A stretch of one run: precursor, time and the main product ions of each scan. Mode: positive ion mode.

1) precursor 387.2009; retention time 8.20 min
m/z, I(rel)
108.083, 4
109.037, 4
116.055, 3
122.074, 13
123.077, 12
144.073, 3
276.998, 9
292.982, 3
293.241, 3
297.226, 4
300.055, 3
301.155, 4
313.038, 3
324.030, 3
324.168, 3
325.138, 3
330.148, 3
331.134, 3
338.097, 3
340.179, 4
343.136, 3
352.200, 3
354.129, 3
355.092, 3
355.165, 4
356.151, 5
364.139, 4
367.093, 3
367.161, 4
368.178, 4
369.193, 100
370.195, 15
371.218, 3
371.832, 3
385.183, 13
387.205, 41

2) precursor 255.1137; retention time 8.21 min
m/z, I(rel)
76.960, 3
89.030, 8
91.049, 8
91.879, 3
93.032, 10
104.061, 11
107.063, 5
109.074, 17
112.081, 10
115.051, 68
116.053, 4
116.153, 6
117.055, 16
118.070, 7
119.057, 6
121.073, 6
126.046, 8
127.053, 11
130.065, 6
130.121, 6
133.056, 6
137.093, 9
140.047, 17
141.056, 6
144.071, 8
147.093, 16
154.065, 61
155.064, 16
167.067, 17
180.071, 7
181.075, 19
183.106, 3
195.087, 5
223.106, 7
253.137, 16
255.117, 100

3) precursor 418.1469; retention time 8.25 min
m/z, I(rel)
67.882, 3
109.047, 5
114.091, 8
122.080, 5
134.058, 4
134.988, 5
138.127, 4
146.061, 5
155.041, 4
160.062, 3
201.182, 3
263.140, 3
270.083, 5
284.134, 3
293.902, 4
301.851, 2
302.098, 100
303.093, 7
310.125, 4
314.103, 4
343.220, 2
345.151, 4
353.245, 2
359.159, 3
370.166, 4
373.128, 2
377.249, 2
401.121, 4
401.257, 5
416.121, 2
418.145, 37

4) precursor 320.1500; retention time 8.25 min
m/z, I(rel)
98.058, 13
137.047, 8
192.949, 7
237.790, 9
256.164, 10
258.134, 8
259.097, 17
261.102, 7
262.095, 100
265.889, 5
268.967, 12
276.075, 7
278.149, 6
285.079, 5
288.312, 11
289.195, 6
294.101, 6
301.137, 12
303.154, 3
308.881, 7
318.143, 6
318.223, 12

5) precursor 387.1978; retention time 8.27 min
m/z, I(rel)
95.066, 23
105.025, 15
105.073, 20
122.075, 53
123.074, 27
130.060, 24
152.975, 6
261.140, 22
277.003, 23
293.093, 18
297.151, 9
311.169, 17
327.123, 19
338.146, 16
368.085, 40
369.184, 100
370.206, 29
376.964, 34
380.184, 5
385.155, 28
385.265, 15
387.201, 94

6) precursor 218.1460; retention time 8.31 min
m/z, I(rel)
106.039, 33
107.044, 4
108.052, 19
123.065, 9
133.050, 37
134.057, 2
150.078, 100
151.078, 7
162.079, 25
163.080, 3

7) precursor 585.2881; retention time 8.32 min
m/z, I(rel)
94.051, 1
119.069, 4
236.170, 2
237.765, 2
263.113, 5
264.095, 3
265.122, 4
282.079, 3
293.117, 3
297.123, 3
302.092, 3
307.105, 2
317.041, 2
323.095, 3
327.165, 4
331.102, 2
334.110, 3
342.282, 1
352.121, 4
367.145, 3
374.149, 1
418.175, 3
522.190, 3
585.281, 100

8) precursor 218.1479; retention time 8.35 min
m/z, I(rel)
106.039, 26
108.053, 12
123.065, 8
133.050, 35
134.053, 3
150.078, 100
151.078, 8
162.078, 26
163.080, 3

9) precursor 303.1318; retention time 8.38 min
m/z, I(rel)
66.922, 1
94.047, 1
103.060, 4
105.080, 6
115.052, 2
118.058, 2
119.033, 3
123.079, 2
131.092, 4
173.109, 3
217.091, 3
254.096, 3
257.883, 1
259.019, 2
259.106, 11
260.106, 6
265.094, 3
269.101, 2
272.171, 3
273.891, 1
281.069, 1
284.105, 3
285.085, 3
286.151, 3
287.105, 8
288.113, 8
289.024, 2
301.149, 2
303.135, 100

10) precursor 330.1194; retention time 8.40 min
m/z, I(rel)
94.060, 22
97.997, 15
106.041, 4
121.055, 19
130.058, 24
134.041, 15
138.055, 15
146.057, 22
157.967, 5
182.035, 6
182.125, 12
185.124, 22
255.780, 5
285.108, 28
293.089, 6
294.123, 14
295.097, 14
296.091, 9
297.099, 4
297.194, 13
298.073, 21
301.127, 14
306.242, 6
310.828, 2
312.103, 100
312.260, 8
313.130, 19
313.390, 9
314.256, 4
315.761, 8
321.214, 4
328.127, 8

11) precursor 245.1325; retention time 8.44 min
m/z, I(rel)
91.054, 6
91.889, 2
95.053, 6
98.053, 31
100.022, 14
103.053, 100
104.056, 12
105.074, 5
106.018, 2
107.049, 5
109.065, 3
110.004, 5
115.053, 5
118.050, 4
120.078, 63
121.077, 9
125.091, 6
128.050, 12
131.066, 5
133.091, 7
143.067, 7
146.077, 4
147.996, 3
153.059, 6
154.067, 14
170.097, 2
245.134, 4

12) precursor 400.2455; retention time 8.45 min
m/z, I(rel)
103.059, 52
108.036, 65
128.061, 71
130.058, 49
150.885, 25
162.076, 60
258.050, 74
268.170, 14
271.123, 75
276.107, 75
282.047, 37
298.826, 12
322.206, 42
325.109, 57
326.107, 52
334.142, 35
335.185, 15
336.220, 62
339.240, 45
341.191, 34
351.223, 55
354.179, 43
355.699, 18
358.118, 46
360.756, 9
368.111, 68
370.155, 26
380.158, 54
381.159, 48
384.159, 71
384.273, 55
397.735, 71
398.331, 100
398.661, 9

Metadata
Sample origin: Bacteria (unidentified marine isolate)
Instrument: micrOTOF-Q II
Medium: A1 liquid medium
Extract: ethyl acetate
Method: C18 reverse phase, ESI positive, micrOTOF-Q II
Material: bacterial culture extract
Insecticidal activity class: C
Project: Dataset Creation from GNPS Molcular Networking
